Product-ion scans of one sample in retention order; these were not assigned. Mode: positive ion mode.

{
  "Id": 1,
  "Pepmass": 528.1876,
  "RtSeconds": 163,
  "peaks": [[106.025,67],[113.998,9],[128.017,73],[132.009,26],[134.025,15],[147.059,14],[157.045,8],[160.011,32],[174.029,100],[175.032,10],[175.058,16],[189.042,15],[191.058,13],[261.087,8],[264.094,19],[265.078,51],[266.083,8],[292.091,26],[293.077,10],[304.096,11],[307.096,13],[310.104,36],[311.106,8],[350.105,21],[437.158,11],[482.178,12],[483.169,14],[528.187,24]]
}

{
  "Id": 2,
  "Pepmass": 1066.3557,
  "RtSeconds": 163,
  "peaks": [[106.025,38],[160.012,100],[174.029,15],[191.056,22],[324.123,77],[325.126,15],[333.077,72],[334.083,19],[334.100,16],[348.089,24],[350.106,16],[373.131,29],[381.147,45],[481.150,17],[483.165,22],[514.206,39],[515.209,12],[524.191,18],[528.189,19],[540.189,32],[541.192,16],[671.232,18],[672.238,13],[673.244,23],[699.231,14],[714.273,12],[832.281,13],[1022.366,16]]
}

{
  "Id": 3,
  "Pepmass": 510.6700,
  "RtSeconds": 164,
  "peaks": [[106.025,18],[113.999,21],[147.059,3],[148.010,3],[160.012,100],[161.014,8],[161.041,3],[162.008,5],[173.042,5],[174.029,3],[175.058,5],[191.055,4],[201.041,9],[213.042,4],[217.041,4],[255.093,12],[256.098,4],[259.052,8],[278.174,2],[287.069,3],[299.086,3],[320.093,17],[321.094,3],[324.124,3],[333.078,18],[334.082,3],[337.120,3],[453.152,3]]
}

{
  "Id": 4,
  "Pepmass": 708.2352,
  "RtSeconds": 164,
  "peaks": [[106.025,23],[113.999,10],[160.012,100],[161.015,8],[162.009,4],[174.029,13],[191.057,15],[201.040,10],[208.083,5],[217.041,4],[259.053,9],[278.173,4],[279.096,4],[307.096,7],[324.123,30],[325.122,6],[333.077,53],[334.081,11],[350.104,6],[381.148,14],[382.150,4],[483.168,4],[514.208,14],[515.211,4],[540.190,12],[571.231,6],[673.248,6],[704.288,4]]
}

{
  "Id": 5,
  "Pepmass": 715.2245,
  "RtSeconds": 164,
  "peaks": [[106.025,39],[136.041,11],[160.012,71],[161.040,14],[174.030,39],[175.057,12],[187.026,10],[188.034,10],[191.058,20],[242.108,14],[275.068,14],[279.099,12],[286.102,19],[303.064,94],[304.094,32],[305.081,22],[307.096,35],[319.085,11],[320.092,29],[322.107,13],[324.124,84],[325.124,17],[332.090,10],[333.078,21],[348.089,100],[349.092,20],[350.099,12],[481.150,29]]
}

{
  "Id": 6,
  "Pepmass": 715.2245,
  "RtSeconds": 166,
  "peaks": [[106.025,57],[136.041,14],[151.055,14],[160.012,100],[161.040,16],[174.029,57],[175.058,14],[191.058,31],[242.109,15],[275.067,16],[278.172,35],[279.100,15],[286.101,21],[303.064,98],[304.070,17],[304.093,27],[305.080,27],[307.096,36],[320.092,36],[322.107,15],[324.124,94],[325.124,17],[333.077,36],[348.089,97],[349.092,20],[350.101,13],[481.149,27],[513.176,16]]
}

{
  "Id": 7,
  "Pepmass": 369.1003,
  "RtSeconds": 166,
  "peaks": [[86.982,12],[99.998,11],[106.025,15],[107.009,20],[113.999,46],[114.982,5],[115.002,6],[123.043,8],[128.017,81],[129.021,7],[133.030,6],[135.046,7],[145.067,6],[146.030,8],[147.051,6],[157.044,6],[160.011,100],[161.015,9],[161.066,6],[162.009,6],[173.042,6],[174.030,42],[187.086,7],[193.071,36],[213.043,6],[229.042,6],[279.099,20],[325.110,6]]
}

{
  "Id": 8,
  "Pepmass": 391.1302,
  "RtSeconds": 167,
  "peaks": [[91.010,4],[105.029,2],[106.025,9],[114.000,4],[116.011,6],[132.009,4],[133.066,2],[143.027,50],[144.029,4],[148.045,3],[151.042,2],[160.013,7],[161.065,2],[171.025,15],[189.039,48],[190.041,5],[199.024,11],[200.030,2],[201.024,2],[217.037,60],[217.095,2],[218.041,8],[257.051,4],[304.093,54],[305.097,9],[361.188,9],[373.242,3],[389.241,100]]
}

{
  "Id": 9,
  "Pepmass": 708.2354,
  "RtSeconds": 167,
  "peaks": [[106.025,28],[113.998,9],[160.012,100],[161.015,8],[174.029,13],[191.057,12],[201.040,10],[208.084,5],[217.040,5],[259.052,9],[279.098,4],[306.109,4],[307.097,7],[324.123,29],[325.124,6],[333.077,55],[334.082,11],[350.105,5],[381.148,14],[382.150,4],[483.164,4],[514.206,13],[515.212,4],[540.191,11],[541.193,4],[571.231,5],[673.248,5],[704.287,4]]
}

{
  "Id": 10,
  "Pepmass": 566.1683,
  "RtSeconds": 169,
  "peaks": [[106.025,5],[113.999,3],[128.017,13],[143.027,6],[146.028,3],[160.012,14],[171.026,3],[173.042,6],[174.029,35],[175.032,3],[189.039,12],[191.058,11],[199.025,8],[201.040,8],[213.042,4],[217.037,42],[218.040,5],[241.041,3],[259.052,10],[287.068,3],[304.093,100],[305.095,20],[306.099,2],[331.106,5],[332.093,3],[333.078,17],[334.080,3],[522.177,3]]
}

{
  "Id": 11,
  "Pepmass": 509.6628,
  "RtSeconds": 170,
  "peaks": [[106.025,13],[113.999,18],[160.012,100],[161.015,8],[161.040,4],[162.009,5],[173.043,3],[175.079,7],[201.040,5],[204.056,3],[213.042,2],[217.039,6],[259.053,7],[277.080,3],[303.066,2],[304.093,6],[305.095,7],[320.092,17],[321.096,4],[324.123,2],[333.078,8],[337.120,4],[436.129,2],[453.153,5],[507.204,4]]
}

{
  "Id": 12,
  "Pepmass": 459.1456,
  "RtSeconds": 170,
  "peaks": [[106.025,40],[113.999,26],[118.028,6],[128.017,8],[145.043,13],[146.027,6],[147.059,6],[160.012,100],[161.015,9],[162.007,5],[173.042,15],[174.030,19],[175.058,11],[189.042,7],[191.058,8],[201.041,50],[202.044,7],[213.042,9],[217.041,6],[255.094,6],[259.052,17],[265.078,6],[279.098,5],[307.096,16],[324.124,22],[333.077,30],[389.241,9],[457.234,5]]
}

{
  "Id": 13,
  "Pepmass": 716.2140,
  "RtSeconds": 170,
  "peaks": [[106.025,22],[113.999,9],[128.017,7],[160.012,100],[161.015,5],[174.029,28],[175.058,6],[191.058,11],[193.070,6],[201.041,5],[229.041,5],[257.040,4],[259.052,6],[279.099,15],[303.065,12],[304.093,11],[307.097,9],[320.092,4],[322.106,4],[323.093,6],[324.124,22],[325.109,26],[333.077,20],[334.081,4],[348.089,9],[351.089,11],[369.101,18],[513.177,7]]
}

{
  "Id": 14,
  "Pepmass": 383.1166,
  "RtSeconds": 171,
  "peaks": [[86.982,3],[107.009,4],[113.998,36],[114.983,3],[115.001,3],[124.998,21],[126.000,3],[127.014,3],[137.000,17],[141.998,2],[160.012,100],[161.015,7],[162.008,3],[164.040,4],[165.000,4],[172.014,4],[182.022,4],[183.013,13],[184.018,3],[187.027,3],[211.029,10],[213.045,6],[229.042,21],[230.045,3],[236.015,5],[257.039,11],[333.078,4],[351.088,5]]
}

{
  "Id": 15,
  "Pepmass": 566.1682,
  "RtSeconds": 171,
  "peaks": [[106.025,5],[113.999,4],[128.017,15],[143.027,8],[146.028,4],[160.012,15],[171.026,2],[173.042,6],[174.030,33],[175.033,4],[189.039,14],[191.058,9],[199.024,9],[201.040,8],[213.042,5],[217.037,48],[218.040,7],[241.040,2],[257.108,2],[259.052,12],[287.068,3],[304.092,100],[305.095,21],[331.106,6],[332.092,3],[333.078,15],[334.081,3],[537.300,4]]
}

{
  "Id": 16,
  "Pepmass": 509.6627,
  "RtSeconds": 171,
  "peaks": [[106.025,16],[113.999,18],[160.012,100],[161.015,7],[161.040,4],[162.008,5],[173.042,3],[174.028,5],[175.078,2],[189.041,2],[191.056,4],[201.040,5],[204.055,3],[213.041,3],[217.038,4],[259.052,5],[275.067,3],[277.081,2],[303.064,6],[304.093,3],[305.093,3],[320.092,17],[321.097,4],[324.123,7],[333.077,10],[337.120,3],[348.088,3],[453.155,3]]
}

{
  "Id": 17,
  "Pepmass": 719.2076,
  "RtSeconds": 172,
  "peaks": [[106.025,9],[113.999,9],[128.016,9],[160.012,100],[161.015,7],[162.007,6],[174.029,21],[191.058,3],[193.070,8],[201.042,3],[229.043,7],[257.039,9],[279.099,34],[280.102,5],[304.093,4],[307.096,4],[323.093,10],[324.121,6],[325.108,40],[326.111,6],[333.077,14],[334.078,3],[351.089,19],[352.092,4],[369.101,31],[370.104,6],[383.116,4],[510.134,5]]
}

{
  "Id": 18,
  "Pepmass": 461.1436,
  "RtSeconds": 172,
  "peaks": [[106.025,34],[113.998,20],[123.045,4],[160.012,86],[161.014,6],[162.008,6],[163.055,4],[173.041,7],[174.029,11],[175.058,5],[189.043,4],[191.057,6],[201.040,19],[213.042,6],[217.041,5],[259.052,11],[265.079,5],[279.099,5],[287.070,4],[307.097,8],[324.123,9],[325.127,4],[333.078,20],[334.081,4],[389.242,100],[390.244,23],[391.250,4],[459.251,9]]
}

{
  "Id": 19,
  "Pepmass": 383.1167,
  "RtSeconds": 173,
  "peaks": [[86.982,3],[107.010,5],[113.998,32],[114.983,3],[115.002,3],[124.998,19],[126.001,4],[127.014,2],[137.000,16],[141.999,3],[160.012,100],[161.015,8],[162.009,4],[164.040,4],[164.999,5],[172.014,4],[183.012,14],[184.016,3],[187.027,3],[200.013,3],[211.029,9],[213.045,6],[229.042,24],[230.046,3],[236.016,4],[257.039,10],[333.078,5],[351.090,5]]
}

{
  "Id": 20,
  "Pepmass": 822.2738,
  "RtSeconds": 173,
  "peaks": [[104.030,4],[106.025,4],[113.998,10],[122.044,14],[160.012,50],[174.029,7],[213.081,5],[257.076,8],[279.099,9],[295.113,24],[301.052,9],[305.080,5],[315.068,14],[323.092,13],[325.107,13],[333.077,8],[337.073,16],[351.089,15],[369.101,16],[408.150,5],[448.130,5],[466.140,16],[467.145,4],[492.121,12],[510.132,100],[511.136,29],[512.132,12],[701.197,7]]
}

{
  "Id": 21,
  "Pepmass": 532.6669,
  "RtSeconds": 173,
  "peaks": [[106.025,25],[113.998,18],[128.017,3],[136.041,4],[160.012,100],[161.015,9],[162.009,5],[174.029,19],[175.057,4],[191.058,9],[201.040,6],[259.053,5],[275.068,4],[279.099,4],[286.101,4],[303.064,22],[304.069,5],[304.091,5],[305.079,4],[307.096,10],[320.093,5],[324.124,22],[325.122,6],[333.078,17],[334.082,3],[348.089,13],[381.148,4],[514.208,5]]
}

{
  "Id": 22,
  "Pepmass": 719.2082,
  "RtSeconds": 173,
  "peaks": [[106.024,9],[113.999,11],[128.017,13],[160.012,100],[161.014,7],[172.013,4],[174.030,19],[183.012,4],[193.070,10],[229.042,11],[257.039,9],[279.099,47],[280.102,8],[304.092,4],[323.092,16],[324.121,6],[325.108,44],[326.113,7],[333.078,16],[334.079,4],[350.103,4],[351.089,21],[352.092,4],[369.101,25],[370.104,5],[383.117,4],[393.214,4],[510.133,8]]
}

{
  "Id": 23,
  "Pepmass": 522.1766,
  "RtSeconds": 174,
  "peaks": [[106.025,35],[113.998,31],[128.016,5],[146.027,6],[160.012,100],[161.016,5],[163.056,8],[173.042,13],[174.029,11],[189.041,7],[191.056,11],[200.011,3],[201.040,19],[208.083,6],[213.042,11],[217.038,18],[241.039,5],[251.099,3],[259.052,21],[260.056,3],[279.096,4],[287.069,5],[304.092,19],[305.095,6],[333.077,40],[334.079,6],[381.147,3],[493.271,4]]
}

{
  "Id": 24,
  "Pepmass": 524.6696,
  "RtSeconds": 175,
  "peaks": [[106.025,24],[113.999,16],[160.012,100],[161.016,7],[162.008,4],[163.056,4],[173.042,5],[174.029,4],[191.055,7],[193.071,4],[200.012,3],[201.041,13],[208.084,7],[213.042,5],[217.041,6],[241.040,3],[259.052,15],[260.057,3],[287.069,3],[304.094,3],[324.123,3],[333.078,45],[334.082,9],[335.077,3],[336.121,3],[350.106,3],[381.147,4],[438.170,3]]
}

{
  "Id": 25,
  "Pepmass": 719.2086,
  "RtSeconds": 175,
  "peaks": [[106.025,6],[113.998,9],[128.017,13],[160.012,100],[161.015,8],[162.009,4],[172.013,4],[174.030,21],[183.013,4],[193.071,13],[211.029,4],[229.042,12],[257.040,12],[279.099,54],[280.102,9],[307.098,3],[323.092,18],[324.098,4],[324.120,4],[325.108,52],[326.111,9],[333.078,13],[351.089,24],[352.092,4],[369.101,36],[370.104,6],[393.216,5],[510.133,11]]
}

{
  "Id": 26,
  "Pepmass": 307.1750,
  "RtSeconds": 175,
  "peaks": [[109.061,29],[119.049,33],[121.028,27],[121.062,34],[123.043,51],[133.030,34],[133.066,49],[135.046,47],[137.062,39],[145.069,30],[147.048,30],[147.084,28],[151.042,35],[159.086,55],[161.065,100],[163.045,30],[168.036,53],[173.066,27],[173.104,29],[175.083,39],[187.085,71],[189.064,63],[201.101,43],[212.096,45],[227.120,45],[245.134,35],[264.177,48],[265.078,29]]
}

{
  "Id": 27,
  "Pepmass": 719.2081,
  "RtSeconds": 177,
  "peaks": [[106.025,7],[113.999,14],[128.017,22],[160.012,100],[161.015,7],[162.008,5],[172.014,6],[174.029,22],[183.013,4],[193.071,12],[203.057,6],[229.042,10],[257.039,10],[279.099,88],[280.102,15],[281.098,5],[323.092,31],[324.096,5],[324.123,4],[325.108,48],[326.112,10],[333.077,16],[334.081,4],[351.090,20],[369.101,31],[370.104,7],[393.215,9],[510.134,15]]
}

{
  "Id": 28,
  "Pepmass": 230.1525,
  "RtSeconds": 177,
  "peaks": [[84.036,4],[95.043,15],[112.073,13],[113.058,4],[128.034,11],[130.087,100],[131.090,5],[156.071,5]]
}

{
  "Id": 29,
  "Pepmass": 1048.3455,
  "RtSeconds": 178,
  "peaks": [[106.025,26],[160.012,21],[208.084,16],[217.041,11],[324.121,13],[333.077,66],[334.082,13],[350.105,12],[381.146,17],[398.173,19],[407.130,12],[438.170,20],[483.166,9],[540.189,32],[541.192,10],[543.232,31],[544.235,10],[553.217,14],[571.229,100],[572.232,34],[699.229,14],[730.269,61],[731.271,27],[732.271,8],[889.309,50],[890.310,25],[891.307,11],[1048.347,41]]
}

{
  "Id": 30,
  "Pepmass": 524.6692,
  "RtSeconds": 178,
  "peaks": [[106.025,23],[113.999,16],[146.027,2],[160.012,100],[161.015,8],[162.009,4],[163.056,4],[173.042,6],[191.055,6],[200.013,3],[201.040,13],[208.083,8],[213.042,6],[217.040,6],[241.040,3],[248.083,2],[259.052,16],[260.056,2],[279.096,3],[287.069,4],[324.122,3],[333.077,45],[334.081,9],[335.077,3],[336.121,3],[381.146,4],[410.174,2],[438.169,3]]
}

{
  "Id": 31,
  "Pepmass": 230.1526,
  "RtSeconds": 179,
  "peaks": [[67.005,3],[84.036,5],[91.011,2],[93.027,3],[95.043,16],[112.073,15],[113.057,4],[128.034,9],[130.087,100],[131.091,5],[156.070,4],[197.014,3],[212.042,6]]
}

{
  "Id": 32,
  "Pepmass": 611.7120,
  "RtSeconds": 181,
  "peaks": [[106.025,17],[113.999,14],[147.059,7],[160.012,100],[161.015,8],[162.008,5],[173.042,3],[175.058,7],[187.059,3],[191.055,5],[201.040,7],[208.083,6],[213.042,3],[215.059,7],[217.041,3],[241.040,2],[259.052,10],[267.141,3],[281.157,4],[287.068,3],[324.120,3],[333.078,33],[334.081,6],[335.076,2],[348.122,3],[381.146,4],[405.146,5],[540.188,4]]
}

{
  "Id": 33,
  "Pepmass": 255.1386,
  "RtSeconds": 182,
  "peaks": [[81.024,12],[93.028,12],[95.044,30],[104.993,27],[105.030,15],[106.025,22],[107.046,46],[109.061,100],[111.041,40],[119.048,21],[121.060,28],[123.043,16],[123.080,24],[125.060,39],[133.067,20],[135.046,39],[135.081,20],[137.061,44],[139.042,66],[149.100,94],[151.116,71],[153.059,21],[160.045,19],[167.113,64],[177.098,12],[195.112,72],[210.104,78],[211.107,15]]
}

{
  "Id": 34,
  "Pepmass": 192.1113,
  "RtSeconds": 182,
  "peaks": [[91.011,56],[92.014,5],[100.035,2],[107.010,3],[109.025,18],[118.028,4],[119.012,100],[120.016,10],[192.112,11]]
}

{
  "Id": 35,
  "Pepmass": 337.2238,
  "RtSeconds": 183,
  "peaks": [[89.016,29],[105.030,17],[107.009,61],[109.063,9],[119.047,14],[121.027,29],[121.064,10],[123.043,13],[133.029,82],[133.052,23],[135.046,22],[137.061,10],[145.067,9],[147.047,39],[147.084,21],[149.063,78],[150.067,10],[161.065,100],[162.069,13],[172.096,9],[175.083,64],[176.088,9],[205.096,14],[215.128,8],[219.115,11],[231.152,9],[267.141,9],[281.158,41]]
}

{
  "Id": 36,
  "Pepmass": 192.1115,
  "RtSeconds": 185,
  "peaks": [[91.011,48],[92.015,4],[109.025,20],[118.027,2],[119.012,100],[120.015,10],[192.111,9]]
}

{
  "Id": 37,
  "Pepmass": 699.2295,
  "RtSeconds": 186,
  "peaks": [[106.025,8],[113.998,11],[160.012,81],[161.015,5],[162.009,3],[201.041,4],[203.056,3],[208.084,3],[217.040,6],[259.052,5],[277.083,4],[283.041,3],[323.091,3],[324.123,3],[333.077,28],[334.080,6],[350.106,3],[381.146,4],[438.170,3],[446.114,2],[464.125,3],[492.122,100],[493.125,21],[494.122,8],[540.188,5],[543.233,3],[571.229,4],[655.191,7]]
}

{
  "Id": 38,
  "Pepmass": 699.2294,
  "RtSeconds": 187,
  "peaks": [[106.024,13],[113.998,10],[160.012,100],[161.015,7],[162.008,5],[191.055,3],[200.012,3],[201.040,6],[208.083,5],[217.040,8],[259.052,6],[287.066,3],[324.122,3],[333.077,41],[334.082,7],[335.076,2],[350.106,3],[375.203,3],[381.146,5],[398.170,3],[407.132,3],[438.169,3],[486.209,2],[492.122,13],[493.124,2],[540.187,6],[571.229,5],[673.246,2]]
}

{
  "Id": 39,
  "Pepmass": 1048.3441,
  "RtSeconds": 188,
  "peaks": [[106.026,9],[155.039,35],[160.012,67],[208.082,10],[217.039,8],[324.121,23],[333.077,42],[334.077,10],[334.100,14],[350.103,9],[381.144,17],[398.171,15],[407.125,10],[438.168,17],[483.162,14],[540.190,27],[543.230,20],[553.217,13],[571.228,100],[572.235,29],[699.232,24],[730.270,73],[731.272,23],[732.269,15],[889.305,50],[890.305,35],[891.308,17],[1048.351,79]]
}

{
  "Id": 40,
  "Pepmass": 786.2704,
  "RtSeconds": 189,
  "peaks": [[106.025,15],[113.997,6],[160.012,100],[161.015,7],[174.029,4],[191.057,8],[201.041,8],[208.084,4],[217.041,5],[259.053,9],[324.123,12],[325.117,5],[333.077,40],[334.081,6],[353.220,9],[375.203,41],[376.206,7],[381.147,4],[389.184,4],[393.077,4],[419.232,5],[431.228,6],[432.237,4],[433.249,12],[435.220,7],[435.262,6],[673.240,5],[783.508,6]]
}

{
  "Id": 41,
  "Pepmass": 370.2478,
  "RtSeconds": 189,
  "peaks": [[89.016,14],[119.047,6],[121.027,18],[121.064,8],[133.029,7],[133.051,21],[135.046,37],[145.068,8],[147.048,19],[149.064,29],[161.066,24],[163.081,5],[165.061,14],[173.067,25],[191.080,100],[192.084,14],[205.097,11],[209.093,21],[217.099,5],[223.110,8],[235.111,31],[253.123,18],[267.140,54],[268.145,10],[268.245,69],[269.248,10],[279.142,14],[297.155,6]]
}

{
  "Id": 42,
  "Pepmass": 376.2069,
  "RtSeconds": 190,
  "peaks": [[95.006,3],[95.043,3],[97.992,8],[104.992,3],[105.030,2],[111.003,23],[119.049,4],[123.043,5],[125.024,3],[127.001,27],[128.005,4],[133.065,4],[135.080,3],[137.060,4],[145.070,2],[156.045,20],[157.031,62],[158.036,12],[159.049,2],[159.086,2],[173.069,3],[175.044,4],[186.085,2],[232.084,8],[289.127,3],[290.133,21],[291.134,6],[376.207,100]]
}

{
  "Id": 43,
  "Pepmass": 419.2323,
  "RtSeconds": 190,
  "peaks": [[82.965,2],[97.992,1],[109.063,1],[111.003,2],[112.010,6],[113.016,2],[119.047,2],[121.063,2],[123.044,1],[127.001,3],[137.060,1],[139.042,2],[141.017,2],[142.026,14],[155.037,12],[157.031,2],[157.068,2],[171.033,14],[172.037,2],[200.076,4],[334.163,5],[335.165,2],[366.149,2],[416.301,3],[417.182,1],[417.222,3],[417.271,2],[419.233,100]]
}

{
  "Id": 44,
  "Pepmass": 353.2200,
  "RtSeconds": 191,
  "peaks": [[95.042,23],[105.030,44],[106.031,22],[107.045,25],[109.062,34],[119.048,39],[121.027,36],[121.064,44],[123.043,100],[123.079,27],[125.061,24],[133.065,27],[135.046,83],[135.080,26],[136.047,22],[137.063,43],[145.068,31],[147.048,47],[147.084,29],[149.064,42],[159.086,30],[161.065,44],[163.083,22],[173.067,28],[179.078,22],[191.081,66],[192.080,22],[267.139,26]]
}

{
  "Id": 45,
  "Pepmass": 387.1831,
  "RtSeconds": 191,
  "peaks": [[83.004,4],[95.043,3],[98.942,5],[104.993,2],[105.030,3],[109.062,4],[119.049,2],[121.064,3],[123.043,8],[123.081,2],[135.082,2],[137.061,3],[139.077,3],[147.084,7],[149.100,3],[159.086,3],[161.065,2],[174.986,100],[175.990,7],[192.999,10],[227.024,8],[231.056,10],[251.104,3],[275.051,13],[276.056,2],[331.117,40],[331.172,5],[332.120,7]]
}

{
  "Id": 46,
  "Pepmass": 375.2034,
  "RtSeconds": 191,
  "peaks": [[98.942,6],[104.993,7],[105.030,7],[107.046,6],[109.061,9],[119.048,7],[121.065,9],[123.044,8],[127.002,5],[133.065,6],[135.045,6],[135.082,5],[139.041,7],[143.051,7],[145.069,7],[147.082,6],[149.063,5],[149.097,6],[157.031,8],[159.082,5],[161.103,5],[187.086,6],[237.088,6],[274.109,8],[319.174,8],[373.187,8],[373.244,7],[375.203,100]]
}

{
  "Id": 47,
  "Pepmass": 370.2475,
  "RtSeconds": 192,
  "peaks": [[95.043,16],[101.018,13],[105.029,24],[107.009,16],[107.046,17],[109.062,21],[113.998,27],[119.048,16],[121.064,40],[123.043,100],[123.080,19],[125.061,17],[128.017,59],[133.065,17],[135.046,18],[137.063,28],[149.064,17],[149.099,18],[159.085,17],[160.011,57],[163.082,15],[174.031,27],[191.080,23],[193.070,28],[195.066,18],[267.140,22],[268.244,18],[279.099,15]]
}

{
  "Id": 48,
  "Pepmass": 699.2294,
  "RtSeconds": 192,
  "peaks": [[106.025,12],[113.999,8],[119.047,5],[135.045,3],[160.012,100],[161.015,8],[162.008,4],[191.055,4],[200.012,2],[201.040,5],[208.081,3],[217.040,7],[259.054,6],[285.078,7],[324.123,3],[333.078,35],[334.083,7],[350.108,3],[381.145,5],[389.221,5],[407.129,4],[415.202,3],[438.175,3],[492.122,2],[540.189,7],[543.235,3],[571.229,6],[699.226,3]]
}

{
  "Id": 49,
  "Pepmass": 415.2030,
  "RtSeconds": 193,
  "peaks": [[91.011,3],[105.029,2],[107.045,11],[109.062,3],[119.048,100],[120.051,7],[121.061,3],[123.044,3],[123.080,2],[133.030,3],[135.045,17],[135.082,3],[136.050,2],[140.074,2],[147.082,2],[149.100,2],[159.084,2],[219.034,2],[413.243,3],[413.279,4]]
}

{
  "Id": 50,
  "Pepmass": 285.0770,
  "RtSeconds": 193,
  "peaks": [[81.024,4],[93.026,4],[95.043,5],[106.045,3],[107.045,4],[109.061,8],[111.041,4],[121.064,4],[133.068,5],[135.082,6],[145.068,5],[155.054,5],[169.070,4],[183.089,5],[213.012,6],[225.104,4],[227.177,4],[239.031,10],[240.037,4],[241.047,5],[253.048,100],[254.052,14],[255.045,6],[265.040,9],[267.064,21],[268.073,63],[269.076,12],[285.076,7]]
}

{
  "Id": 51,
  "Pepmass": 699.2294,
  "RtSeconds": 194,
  "peaks": [[106.025,11],[113.998,8],[160.012,100],[161.014,9],[162.009,4],[173.041,3],[191.055,2],[201.040,5],[208.083,3],[217.040,8],[248.081,3],[259.051,6],[324.120,4],[333.077,33],[334.082,9],[335.207,2],[350.104,3],[357.154,4],[381.143,6],[387.202,3],[389.221,7],[391.233,3],[438.166,3],[486.207,3],[514.203,3],[540.188,7],[543.231,3],[571.225,5]]
}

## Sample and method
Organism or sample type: Pseudo-nitzschia multistriata
MS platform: impact HD
Preparation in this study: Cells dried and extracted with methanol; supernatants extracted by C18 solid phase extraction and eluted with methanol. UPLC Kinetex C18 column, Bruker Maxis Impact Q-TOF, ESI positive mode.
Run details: material: culture supernatant (exometabolome); extract: methanol; C18 solid phase extraction
Study: Pseudo-nitzschia multistriata
Keywords: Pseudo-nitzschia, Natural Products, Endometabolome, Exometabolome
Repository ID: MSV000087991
